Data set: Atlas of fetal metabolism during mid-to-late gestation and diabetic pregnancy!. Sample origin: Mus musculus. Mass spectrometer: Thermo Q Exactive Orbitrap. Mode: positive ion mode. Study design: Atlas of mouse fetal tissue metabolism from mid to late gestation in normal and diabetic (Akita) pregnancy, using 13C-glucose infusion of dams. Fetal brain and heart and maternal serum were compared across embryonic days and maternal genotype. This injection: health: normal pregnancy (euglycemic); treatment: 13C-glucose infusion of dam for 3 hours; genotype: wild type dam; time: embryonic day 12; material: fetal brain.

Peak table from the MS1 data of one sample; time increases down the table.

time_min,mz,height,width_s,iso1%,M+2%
8.78,304.1602,2.6e4,13,-,-
8.78,431.0898,2.6e4,16,-,-
8.78,246.0482,2.6e4,13,-,-
8.78,185.9897,2.4e4,19,-,-
8.78,349.0532,2.3e4,16,-,-
8.78,156.0881,2.2e4,38,-,-
8.78,142.0394,2.1e4,19,-,-
8.78,245.0889,2.1e4,19,-,-
8.78,156.1020,2.1e4,64,-,-
8.78,262.0255,1.9e4,13,-,-
8.78,156.0621,1.9e4,16,-,-
8.78,204.1338,1.8e4,16,-,-
8.78,290.2678,1.6e4,450,-,-
8.78,238.1792,1.5e4,317,-,-
8.78,449.1085,1.2e4,19,-,-
8.83,156.0986,6.4e4,25,-,-
8.83,205.0344,5.3e4,35,-,-
8.83,179.9818,3.5e4,32,-,-
8.83,233.1488,2.1e4,13,-,-
8.83,247.1392,2.1e4,13,-,-
8.83,136.0965,1.8e4,32,-,-
8.83,228.0607,1.8e4,19,-,-
8.89,422.9770,5.1e4,16,-,-
8.89,545.9850,3.9e4,13,-,-
8.89,522.0396,3.4e4,13,-,-
8.89,283.9661,1.7e4,32,-,-
8.89,139.0499,1.1e4,16,-,-
8.94,335.0723,1.0e5,22,-,-
8.94,502.9427,4.1e4,13,-,-
8.94,403.0029,3.5e4,13,-,-
8.94,310.0954,2.7e4,67,-,-
8.94,600.9190,2.4e4,13,-,-
8.94,248.0866,2.4e4,22,-,-
8.94,184.0238,1.7e4,13,-,-
8.94,618.5731,1.7e4,35,-,-
8.94,321.9509,1.6e4,26,-,-
8.94,195.0646,1.2e4,45,-,-
8.94,217.0813,1.1e4,185,-,-
8.99,205.0813,5.9e4,19,-,-
8.99,379.9347,5.8e4,19,-,-
8.99,338.0847,5.4e4,32,-,-
8.99,88.1124,5.3e4,26,-,-
8.99,299.9689,5.2e4,22,-,-
8.99,261.9842,4.7e4,19,-,-
8.99,233.1123,3.7e4,16,-,-
8.99,132.0652,3.6e4,121,-,-
8.99,186.1596,3.0e4,26,-,-
8.99,389.1299,2.8e4,26,-,-
8.99,492.0062,2.4e4,22,-,-
8.99,457.9238,2.3e4,19,-,-
8.99,499.8934,2.3e4,29,-,-
8.99,359.9605,2.1e4,19,-,-
8.99,401.9167,2.1e4,26,-,-
8.99,191.1101,2.0e4,172,-,-
8.99,146.0808,1.9e4,594,-,-
8.99,112.0503,1.8e4,16,-,-
8.99,402.0546,1.6e4,19,-,-
8.99,330.0728,1.5e4,32,-,-
8.99,705.7937,1.2e4,38,-,-
8.99,238.0914,1.0e4,41,-,-
9.05,324.0578,1.0e5,26,-,-
9.05,184.0662,9.8e4,19,-,-
9.05,617.9468,9.4e4,44,-,-
9.05,618.0718,7.1e4,44,-,-
9.05,588.0845,6.5e4,19,19,-
9.05,459.9005,5.5e4,13,-,-
9.05,228.1223,4.4e4,99,-,-
9.05,310.0856,4.3e4,105,-,-
9.05,416.8588,2.6e4,16,-,-
9.05,266.0860,2.5e4,16,-,-
9.05,120.9660,1.7e4,29,-,-
9.05,481.8824,1.7e4,13,-,-
9.05,284.1328,1.5e4,26,-,-
9.05,337.1145,1.5e4,13,-,-
9.05,192.0497,1.3e4,35,-,-
9.05,276.0734,1.3e4,19,-,-
9.05,366.0795,1.2e4,13,-,-
9.05,381.9421,1.1e4,16,-,-
9.05,732.5505,9.3e3,41,-,-
9.10,383.1144,1.9e5,19,12,-
9.10,219.0258,9.5e4,19,-,-
9.10,617.8211,7.1e4,41,42,-
9.10,279.0465,6.5e4,16,-,-
9.10,414.8827,4.0e4,22,-,-
9.10,336.8929,3.9e4,22,-,-
9.10,469.0479,3.9e4,19,-,-
9.10,215.1017,3.8e4,26,-,-
9.10,152.0702,3.5e4,22,-,-
9.10,706.3679,2.5e4,48,-,-
9.10,545.0427,2.5e4,13,-,-
9.10,142.0859,2.4e4,430,-,-
9.10,618.4472,2.3e4,29,-,-
9.10,184.0394,2.3e4,29,-,-
9.10,450.0758,2.1e4,13,-,-
9.10,438.8405,2.0e4,16,-,-
9.10,433.8856,2.0e4,13,-,-
9.10,321.1280,1.9e4,19,-,-
9.10,279.6849,1.6e4,22,-,-
9.10,304.0588,1.5e4,13,-,-
9.10,706.6531,1.4e4,29,-,-
9.10,273.9533,1.3e4,19,-,-
9.10,210.0605,1.3e4,22,-,-
9.10,189.1480,1.2e4,83,-,-
9.10,104.0592,1.1e4,144,-,-
9.10,182.0808,1.1e4,32,-,-
9.10,134.0808,1.1e4,19,-,-
9.10,150.0579,1.1e4,38,-,-
9.10,246.0358,1.1e4,22,-,-
9.10,354.2837,1.0e4,35,-,-
9.10,141.0907,9.2e3,61,-,-
9.15,212.1749,1.9e5,45,6,-
9.15,212.0153,1.3e5,22,-,-
9.15,184.0089,7.4e4,22,-,-
9.15,282.0995,6.0e4,32,20,-
9.15,256.9268,5.0e4,26,-,-
9.15,227.2221,4.7e4,38,-,-
9.15,358.8745,3.8e4,22,-,-
9.15,243.0256,3.2e4,29,-,-
9.15,353.9192,2.9e4,22,-,-
9.15,283.0179,2.8e4,19,-,-
9.15,261.1196,2.5e4,51,-,-
9.15,332.0523,2.2e4,29,-,-
9.15,266.0493,2.2e4,13,-,-
9.15,562.1526,1.9e4,16,-,-
9.15,288.0315,1.9e4,13,-,-
9.15,380.1105,1.8e4,13,-,-
9.15,283.0762,1.8e4,16,-,-
9.15,436.8641,1.8e4,19,-,-
9.15,104.0988,1.7e4,35,-,-
9.15,262.0394,1.7e4,16,-,-
9.15,203.0821,1.6e4,16,-,-
9.15,706.5097,1.6e4,48,-,-
9.15,290.1700,1.5e4,13,-,-
9.15,430.8597,1.5e4,13,-,-
9.15,249.0455,1.4e4,13,-,-
9.15,157.0104,1.3e4,13,-,-
9.15,309.0141,1.2e4,13,-,-
9.15,286.0280,1.1e4,13,-,-
9.15,118.1201,9.3e3,32,-,-
9.15,151.0862,9.0e3,35,-,-
9.21,212.1300,1.5e5,32,-,-
9.21,278.9088,4.9e4,22,-,-
9.21,176.9610,4.5e4,38,-,-
9.21,706.2245,3.2e4,32,-,-
9.21,204.0609,3.2e4,19,-,-
9.21,247.1027,3.1e4,19,-,-
9.21,267.0561,2.2e4,19,-,-
9.21,338.9004,2.2e4,22,-,-
9.21,195.9969,1.9e4,13,-,-
9.21,219.0970,1.7e4,16,-,-
9.21,436.8777,1.6e4,13,-,-
9.21,380.8564,1.4e4,16,-,-
9.21,184.0552,1.3e4,19,-,-
9.21,218.1239,1.2e4,22,-,-
9.21,186.1484,1.1e4,32,-,-
9.26,171.0048,1.1e5,19,-,-
9.26,174.0149,5.3e4,19,-,-
9.26,618.1972,4.9e4,51,-,-
9.26,240.9242,4.5e4,29,-,-
9.26,188.0313,4.3e4,19,-,-
9.26,500.0212,3.9e4,22,-,-
9.26,184.0436,3.6e4,35,-,-
9.26,192.9869,3.0e4,13,-,-
9.26,273.0358,2.7e4,22,-,-
9.26,198.9428,2.3e4,22,-,-
9.26,617.6959,2.3e4,32,-,-
9.26,408.1056,2.1e4,19,-,-
9.26,191.0415,2.0e4,13,-,-
9.26,478.8333,1.4e4,13,-,-
9.31,231.0103,1.2e5,19,-,-
9.31,212.1076,1.0e5,60,-,-
9.31,280.2623,4.8e4,89,-,-
9.31,299.3045,3.0e4,80,-,-
9.31,347.1659,2.0e4,19,-,-
9.31,303.0462,2.0e4,32,-,-
9.31,193.9875,2.0e4,32,-,-
9.31,346.1231,1.3e4,16,-,-
9.31,178.0581,1.1e4,22,-,-
9.31,118.0725,8.9e3,45,-,-
9.37,292.1321,9.3e4,19,-,-
9.37,333.0584,8.8e4,19,-,-
9.37,293.1354,6.3e4,16,-,-
9.37,142.9477,5.5e4,29,-,-
9.37,316.0318,5.3e4,19,-,-
9.37,589.0421,4.7e4,16,42,-
9.37,246.9843,3.1e4,19,-,-
9.37,428.0776,2.9e4,19,-,-
9.37,338.0136,2.6e4,13,-,-
9.37,595.0623,2.6e4,13,-,-
9.37,294.1391,2.4e4,13,-,-
9.37,665.0365,2.0e4,13,-,-
9.37,173.0804,1.9e4,362,-,-
9.37,117.0698,1.7e4,172,-,-
9.37,452.3199,1.2e4,32,-,-
9.37,213.0636,1.2e4,133,-,-
9.37,114.0549,1.0e4,19,-,-
9.42,590.1068,2.1e5,19,21,13
9.42,405.0078,2.0e5,22,19,10
9.42,586.0931,1.4e5,19,-,-
9.42,587.0967,1.3e5,19,50,-
